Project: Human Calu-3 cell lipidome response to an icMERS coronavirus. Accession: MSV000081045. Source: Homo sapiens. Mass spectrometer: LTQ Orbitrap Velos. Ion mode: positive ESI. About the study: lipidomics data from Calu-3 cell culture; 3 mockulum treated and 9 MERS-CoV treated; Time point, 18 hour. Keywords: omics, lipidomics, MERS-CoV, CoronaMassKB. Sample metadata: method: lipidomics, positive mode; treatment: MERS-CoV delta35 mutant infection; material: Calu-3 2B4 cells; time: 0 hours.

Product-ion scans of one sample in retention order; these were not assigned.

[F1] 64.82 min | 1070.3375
m/z	Height
389.0859	12
390.0657	25
426.1001	22
445.3336	26
510.3050	9
522.6987	13
633.7023	11
723.4407	12
781.7331	9
782.9093	10
787.5166	12
803.6160	8
838.7754	13
850.8041	11
851.7643	10
877.7953	16
900.7918	10
964.7057	13
967.7952	11
982.0652	11
982.8462	9
985.6458	44
995.9797	17
1007.8881	8
1010.0038	33
1011.0461	36
1011.7623	18
1012.5688	16
1026.9319	12
1027.9619	15
1033.9808	15
1034.9742	9
1036.3364	10
1052.1406	62
1053.0146	100
1054.1672	16

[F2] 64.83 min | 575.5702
m/z	Height
225.1927	7
237.1680	15
239.2015	8
252.1830	32
253.1617	13
265.1651	15
267.2595	11
281.2829	7
295.2545	11
305.1249	10
309.2575	11
321.3459	7
323.3746	12
337.3858	12
351.3351	9
365.3976	11
379.3436	6
393.4387	11
407.4060	8
417.3015	6
421.4388	8
435.4783	7
449.4137	7
463.4831	6
491.4790	8
501.5662	8
505.5280	11
515.4001	10
517.4373	10
519.4779	8
525.5360	7
539.5702	9
543.5762	12
556.5952	14
557.5815	100
558.6039	15

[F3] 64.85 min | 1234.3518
m/z	Height
281.3107	26
355.1692	59
387.2899	16
429.2123	29
430.1256	15
503.1919	28
635.6695	23
767.7999	18
824.8276	31
839.9409	15
843.8939	17
861.5554	18
873.3830	19
905.0499	21
1012.8566	18
1017.9004	25
1040.8291	15
1045.3395	15
1062.9310	14
1073.8008	14
1097.0740	42
1111.4321	17
1128.7506	52
1132.2456	24
1175.4478	53
1176.2616	20
1177.0953	18
1184.2998	15
1185.6371	33
1186.4144	72
1192.1755	19
1199.6655	24
1203.3270	24
1205.2793	25
1217.2086	100
1218.1010	89

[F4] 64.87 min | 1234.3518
m/z	Height
355.1318	53
429.0629	34
503.1260	17
645.6082	13
782.7473	12
824.8887	18
825.7996	14
830.2203	28
848.7520	13
860.5063	40
880.9675	13
904.4874	14
921.9766	15
987.9256	18
1111.0615	13
1145.7874	14
1146.6681	12
1150.0100	24
1156.8527	13
1160.3757	12
1162.9076	12
1166.9623	14
1173.3370	16
1173.9941	13
1174.9270	22
1177.8635	12
1184.1992	22
1185.2344	100
1186.2423	12
1198.2761	27
1199.2314	49
1199.8752	15
1216.0374	73
1217.1571	62
1218.1229	33
1226.0236	19

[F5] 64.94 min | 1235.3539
m/z	Height
267.0335	16
321.3407	12
355.1153	22
357.0875	30
429.1935	28
503.2900	30
504.3265	18
547.8226	20
585.6329	12
625.2045	22
627.3662	13
727.6042	20
799.8488	13
816.2501	13
939.1829	16
941.0200	14
966.7289	21
980.9615	22
1080.2230	39
1138.1956	13
1149.1636	12
1152.6412	38
1165.1729	14
1177.0914	54
1179.7407	50
1181.9513	12
1187.5120	32
1188.3156	47
1190.2357	19
1192.4020	17
1199.3881	19
1201.3805	15
1202.6367	28
1219.1938	100
1220.1932	51
1228.0955	15

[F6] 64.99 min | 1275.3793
m/z	Height
355.1735	17
428.7100	17
520.5571	19
558.4712	14
623.7741	25
624.9628	26
652.9146	20
670.6259	23
740.3926	22
783.8849	15
824.8769	14
839.7354	23
844.0432	21
850.7895	25
851.7028	18
876.6002	15
900.9872	36
920.2300	18
951.5218	14
974.6490	14
992.7858	22
1019.4581	18
1057.8700	22
1188.1486	24
1189.3312	16
1191.6067	21
1198.0563	26
1216.1309	42
1217.0682	43
1217.9933	31
1223.1299	15
1233.7896	27
1244.9248	17
1258.2745	100
1259.2039	42
1260.1642	16

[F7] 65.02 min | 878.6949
m/z	Height
184.0019	100
592.4928	3
695.7469	3
737.6998	52
796.7113	2
817.9284	5
818.7177	57
819.7181	40
834.6813	2
860.8981	3

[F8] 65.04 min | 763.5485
m/z	Height
100.1115	5
124.9993	3
184.0727	100
185.0765	21
186.0772	10
480.3881	3

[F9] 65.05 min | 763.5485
m/z	Height
183.9682	100
184.9739	24
186.0240	11
322.0312	5
392.3125	3
393.4264	7
394.4353	7
407.4423	28
449.4799	6
450.4335	6
451.4667	4
578.5977	23
617.7050	6
621.6478	14
622.6992	74
639.6590	14
663.5576	4
664.6149	11
665.6812	7
689.8314	3
703.4351	8
705.5755	3
727.7405	4
731.7681	4
744.7603	13
745.7503	26
746.6701	9

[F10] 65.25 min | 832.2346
m/z	Height
147.0653	14
149.0445	24
167.0549	2
184.0728	7
207.0317	8
221.0839	48
225.0423	12
239.0944	11
266.9984	15
281.0503	54
285.0089	15
295.1023	2
299.0607	25
326.9647	7
341.0170	30
344.9754	5
355.0688	100
359.0275	14
400.9832	13
415.0358	23
418.9948	2
429.0875	6
489.0547	2

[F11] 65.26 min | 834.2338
m/z	Height
147.0651	23
149.0443	44
164.0081	9
184.0726	9
207.0318	12
221.0836	67
222.0841	16
223.0798	14
225.0420	17
239.0939	15
266.9985	16
281.0499	63
282.0507	21
283.0472	24
285.0088	19
299.0602	28
300.0615	10
301.0576	11
326.9630	7
341.0165	29
342.0171	13
343.0144	20
344.9733	6
355.0685	100
356.0692	46
357.0665	70
359.0276	12
360.0282	6
361.0246	8
400.9825	10
401.9837	6
402.9815	10
415.0345	18
416.0351	12
417.0331	20
791.5854	8

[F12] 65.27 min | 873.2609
m/z	Height
183.9881	94
184.9911	29
186.0255	11
480.2687	6
492.5391	9
534.3452	7
549.3072	7
575.2056	8
576.6418	8
593.3226	6
599.5341	60
685.6727	7
686.8421	6
687.7547	81
688.6693	25
750.7463	6
771.5047	8
772.7422	8
784.7885	10
785.7562	12
799.1754	9
799.9022	5
802.9064	6
810.9058	8
812.4798	11
813.6149	100
814.6603	74
815.9857	6
829.0899	13
829.7500	13
830.9234	18
837.8448	10
840.9193	17
854.8828	82
855.7211	49
856.4120	6

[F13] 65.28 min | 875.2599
m/z	Height
488.4764	3
599.5472	2
601.6555	12
689.0731	2
689.8524	6
690.7984	14
692.6555	2
733.6426	18
734.7068	4
751.7467	5
752.6733	2
773.6769	2
815.6458	100
816.6583	62
831.6224	7
832.7699	3
838.9651	3
856.9601	7
857.8458	9

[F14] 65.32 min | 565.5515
m/z	Height
113.0486	16
123.0880	4
125.0421	3
127.0362	16
137.1157	5
141.0137	25
151.0724	6
155.0498	24
165.1210	4
169.0866	34
179.1887	4
183.1430	31
193.2280	3
197.1841	19
211.1530	8
221.2183	4
239.1844	18
253.2182	50
257.2751	12
267.2701	3
281.2634	13
291.3092	48
297.2912	53
309.3096	100
325.4021	2
505.4400	5
532.6200	6
533.6003	5
534.6613	3
535.6882	3
536.6953	8
537.7055	7
546.6750	8
547.5890	23
548.5759	6

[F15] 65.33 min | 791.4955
m/z	Height
184.0013	14
184.9874	2
321.9995	20
417.4695	49
435.4633	100
605.6646	13
606.6396	79
645.6792	6
648.7571	3
649.7410	13
650.6754	9
667.6626	8
671.6310	3
693.6680	7
731.6708	2
772.8835	5
773.8510	8
774.5242	14

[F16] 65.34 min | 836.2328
m/z	Height
120.9658	32
146.9815	12
147.0654	25
149.0446	44
151.0412	16
164.0080	45
184.0729	26
207.0325	13
221.0839	70
222.0849	23
223.0806	39
225.0428	17
239.0946	14
266.9982	15
268.9957	13
281.0506	48
282.0514	30
283.0476	48
284.0483	12
285.0094	15
287.0051	19
299.0612	25
300.0618	16
301.0587	22
341.0165	19
342.0181	17
343.0146	35
355.0693	60
356.0700	50
357.0667	100
358.0676	39
359.0642	30
361.0251	19
417.0345	25
652.6008	25
792.5897	20

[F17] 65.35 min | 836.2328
m/z	Height
266.9439	10
268.0225	5
268.9774	11
281.0214	16
282.0703	13
283.0642	21
284.0478	6
284.9644	4
343.0213	7
355.0927	50
356.0924	50
357.0819	100
358.0947	35
359.0691	29
361.3598	10
429.1231	5
430.1325	5
431.1246	10
432.1201	7
448.4931	7
474.4861	7
476.4367	63
497.4666	5
504.1815	4
505.1191	17
506.1356	9
507.1516	9
581.1694	6
651.6496	10
694.7530	5
776.6481	21
777.6208	20
792.7103	53
793.6792	26
817.7201	5
818.9352	19

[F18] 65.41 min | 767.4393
m/z	Height
183.9810	15
185.0151	2
339.9661	21
354.0943	2
375.4020	37
392.7633	8
393.4100	100
497.5083	4
498.5123	4
510.5760	3
565.5981	3
573.5632	2
620.6637	22
621.6883	10
625.6645	8
626.6031	36
642.6816	31
643.6180	14
646.6737	19
647.6974	53
651.8727	2
668.7017	17
669.6288	48
685.5543	4
693.6183	4
707.5044	71
708.6567	44
709.6788	7
710.8603	6
711.6371	9
723.5884	12
724.5691	6
735.8179	3
748.7882	16
749.8240	36
750.6513	21

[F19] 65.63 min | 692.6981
m/z	Height
95.0850	4
97.1005	3
109.1010	3
123.1165	3
184.0727	100
309.2775	3
629.6562	2
657.6490	4
674.6741	3

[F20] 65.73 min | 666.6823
m/z	Height
266.2464	3
283.3221	4
299.1528	2
309.3721	3
311.2797	19
312.3352	2
327.1974	10
339.3866	3
345.2123	4
351.3409	2
367.3637	3
409.3683	2
473.0546	6
542.5134	11
543.6760	3
551.4678	3
553.6086	4
554.4664	10
561.7017	2
596.5853	2
606.4919	13
607.5216	5
608.7475	29
609.5229	15
610.4397	54
611.5159	2
618.7493	3
619.7495	3
623.5228	3
624.8456	4
630.7113	4
631.6676	13
634.6826	9
636.8358	8
648.6421	100
649.6126	24

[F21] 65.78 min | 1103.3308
m/z	Height
149.0444	3
163.0601	5
207.0681	5
223.0631	5
237.0786	100
238.0790	38
239.0751	22
240.0762	3
281.0493	2
311.0973	5
312.0986	3
313.0957	2

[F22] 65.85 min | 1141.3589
m/z	Height
337.3616	19
516.7974	15
524.5850	30
525.7461	18
566.4035	19
581.3129	20
595.3505	13
774.4695	13
801.6780	14
811.6628	16
813.6576	15
863.9247	16
866.3245	15
869.2669	16
874.5544	29
876.6844	24
898.0181	17
902.7003	19
907.1047	15
939.1418	16
941.9182	20
966.0110	20
980.3690	15
983.0582	14
1009.9765	15
1015.3885	38
1054.0129	20
1056.1970	27
1082.1184	26
1083.4730	17
1085.1904	16
1106.7639	34
1124.1322	100
1125.0858	87
1129.9524	33
1133.4714	20

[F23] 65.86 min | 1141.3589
m/z	Height
509.1636	11
524.6259	34
525.7153	18
532.4309	13
546.4499	10
558.4604	17
575.5470	10
578.1566	10
616.5266	12
731.7319	10
778.8956	10
788.4894	10
803.8748	11
812.7255	15
827.8665	15
829.7764	9
849.0993	13
874.8220	12
880.9584	12
949.8817	10
966.0916	10
983.9199	11
1014.2164	12
1052.9883	21
1056.4585	30
1078.5387	13
1080.2515	16
1081.1545	46
1082.1273	24
1083.0952	21
1096.7281	13
1098.9568	11
1114.2095	12
1123.0607	100
1124.1267	57
1125.0293	14

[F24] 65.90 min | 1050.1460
m/z	Height
524.9262	100
525.6141	100
526.3458	48

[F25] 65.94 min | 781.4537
m/z	Height
339.9460	20
389.3720	46
407.3683	100
408.3181	2
656.6772	4
723.5832	5
763.7973	5
764.4210	14

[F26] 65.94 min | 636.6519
m/z	Height
95.0851	2
97.1008	2
109.1009	2
266.2837	73
267.2871	95
268.2902	31
284.2941	12
285.2974	16
286.3007	6
368.3880	15
369.3911	32
370.3945	20
617.6414	11
618.6444	100
636.6566	9

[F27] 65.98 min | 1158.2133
m/z	Height
432.1956	9
452.1875	8
524.7662	13
532.5126	72
533.4506	100
546.7274	9
550.4274	12
589.6884	10
591.6223	7
634.8132	23
727.9338	8
783.6316	9
788.6841	8
809.8533	8
810.9543	8
842.5425	9
874.7690	9
878.0123	8
934.8743	10
957.9299	11
1006.4778	8
1014.0489	17
1049.2269	7
1066.2848	7
1069.9210	16
1080.3737	9
1083.8938	8
1097.9097	18
1098.9567	20
1100.1158	12
1113.8904	16
1114.9763	10
1121.8658	11
1122.8381	9
1139.9901	90
1141.0366	37

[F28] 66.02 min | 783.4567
m/z	Height
179.1936	2
209.2613	2
265.3211	2
333.7446	2
340.0510	21
341.1586	10
342.0547	20
389.4560	49
390.4680	17
391.4589	44
407.4282	100
408.4683	62
409.4835	86
599.5640	4
600.6222	5
723.6942	37
724.6515	29
739.7361	2
764.7476	5
765.7952	8
766.6161	30

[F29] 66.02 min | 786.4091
m/z	Height
124.9994	2
184.0727	100
294.3131	2
313.2731	3
339.2882	12
367.3194	3
392.2908	4
395.3505	24
423.3829	2
786.4122	13

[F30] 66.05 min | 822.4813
m/z	Height
184.0148	100
184.8268	3
441.5060	2
462.5430	2
518.3303	2
523.5146	2
637.7167	3
639.6513	5
681.7407	6
698.9031	4
699.8735	4
724.6885	7
762.7559	7
763.6993	97
764.7559	2
779.6993	45
803.9802	4
804.7656	14
805.8085	3

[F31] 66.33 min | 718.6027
m/z	Height
124.9995	2
184.0728	100
524.5743	5

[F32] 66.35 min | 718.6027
m/z	Height
183.9881	9
524.6709	100
577.5930	8
700.7204	5

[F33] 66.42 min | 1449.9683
m/z	Height
573.5541	5
575.5975	34
601.6141	36
603.6012	5
831.5533	4
847.5927	15
849.5317	96
850.5801	2
857.5496	4
873.5518	2
874.9465	7
875.5913	100
876.5199	3
877.5786	17

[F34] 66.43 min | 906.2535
m/z	Height
124.9996	3
147.0654	16
149.0446	27
167.0552	2
184.0729	100
185.0766	6
207.0319	14
221.0840	57
225.0424	22
239.0946	12
266.9986	14
281.0505	44
285.0092	15
295.1027	4
299.0610	19
326.9647	5
341.0171	72
344.9759	4
355.0691	78
359.0278	33
400.9836	14
415.0361	17
418.9945	3
429.0877	26
475.0019	4
489.0542	2

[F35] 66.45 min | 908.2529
m/z	Height
147.0653	22
149.0445	44
184.0729	100
185.0766	12
207.0319	20
221.0840	79
222.0842	17
223.0798	14
225.0425	29
239.0945	16
266.9983	15
281.0504	52
282.0510	16
283.0477	18
285.0087	18
299.0609	24
300.0611	8
301.0591	7
341.0169	77
342.0175	31
343.0150	34
355.0690	75
356.0697	37
357.0669	38
359.0276	36
360.0283	17
361.0247	18
400.9837	12
401.9842	7
402.9810	12
415.0362	11
416.0360	7
417.0329	9
429.0869	20
430.0888	10
431.0857	18

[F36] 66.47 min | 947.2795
m/z	Height
577.6976	7
603.6840	10
663.4029	10
664.6835	9
665.6614	13
691.8170	10
753.6061	8
763.5316	7
782.8093	16
783.7617	7
816.7996	10
861.7521	7
862.7040	14
864.7571	35
865.7961	98
871.1552	14
871.9716	8
874.0579	9
884.0463	8
884.9919	15
886.8576	34
887.7525	58
888.8256	45
899.6473	8
901.0049	9
901.9783	7
911.0724	18
911.9885	19
912.9654	10
914.9647	9
917.0130	8
926.6625	7
928.9244	84
929.8798	100
931.0095	7
938.4319	19

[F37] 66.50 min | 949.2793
m/z	Height
353.3858	15
492.4570	10
502.5581	9
526.3231	12
551.1019	17
551.8935	14
565.9675	15
583.8514	11
596.3747	9
605.3744	10
631.4407	9
636.4351	9
662.8600	12
666.6105	10
701.7222	9
741.7949	9
803.8460	12
807.7368	10
817.9421	9
863.9479	21
864.7993	89
865.8386	10
866.8281	72
867.8604	51
876.1360	10
888.7361	78
889.7269	30
890.8555	50
891.8893	19
913.9911	24
915.2287	10
917.9746	13
922.7896	9
930.9591	67
931.8951	100
932.8275	30

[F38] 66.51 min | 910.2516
m/z	Height
147.0652	34
149.0445	69
151.0412	20
184.0727	38
207.0314	23
221.0837	100
222.0845	38
223.0803	52
225.0426	37
227.0390	16
239.0944	22
266.9987	15
281.0503	61
282.0510	29
283.0474	49
285.0087	15
287.0057	16
299.0607	24
300.0619	15
301.0584	23
341.0166	68
342.0172	53
343.0146	95
344.0145	31
355.0684	68
356.0692	60
357.0663	96
358.0669	37
359.0304	36
360.0275	21
361.0245	43
362.0250	15
402.9823	23
417.0334	20
430.0882	16
431.0850	29

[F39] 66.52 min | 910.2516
m/z	Height
223.0615	2
250.9932	3
267.0316	7
268.0203	5
268.9955	8
281.0501	8
282.0087	6
283.0440	9
285.0381	3
295.0829	2
326.0859	3
327.0756	3
327.9740	3
341.0434	18
342.0046	16
343.0192	25
344.0919	11
345.0615	4
355.0787	32
356.1209	30
357.0843	49
358.1023	21
359.0681	13
429.0923	44
430.1534	46
431.1248	100
432.1024	48
433.1248	42
504.2388	5
505.1480	8
506.2264	3
507.1949	5
850.7510	2
891.8398	4
892.7687	5
893.4053	7

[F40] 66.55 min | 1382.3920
m/z	Height
341.0805	31
355.0766	24
371.1306	13
429.0912	72
430.1246	21
503.0750	51
504.3427	20
519.2487	14
577.3406	14
809.5703	23
849.6509	25
858.9364	16
877.6190	14
911.8890	14
1025.9484	13
1118.5348	13
1125.5398	15
1190.0145	18
1193.7174	13
1295.2344	21
1298.2484	25
1299.0042	17
1309.3411	18
1323.2246	13
1324.2380	16
1326.2369	13
1331.4749	19
1332.8094	16
1334.2045	100
1339.1433	21
1347.7396	14
1348.4208	22
1365.1807	55
1365.9427	22
1366.5461	18
1377.7748	15
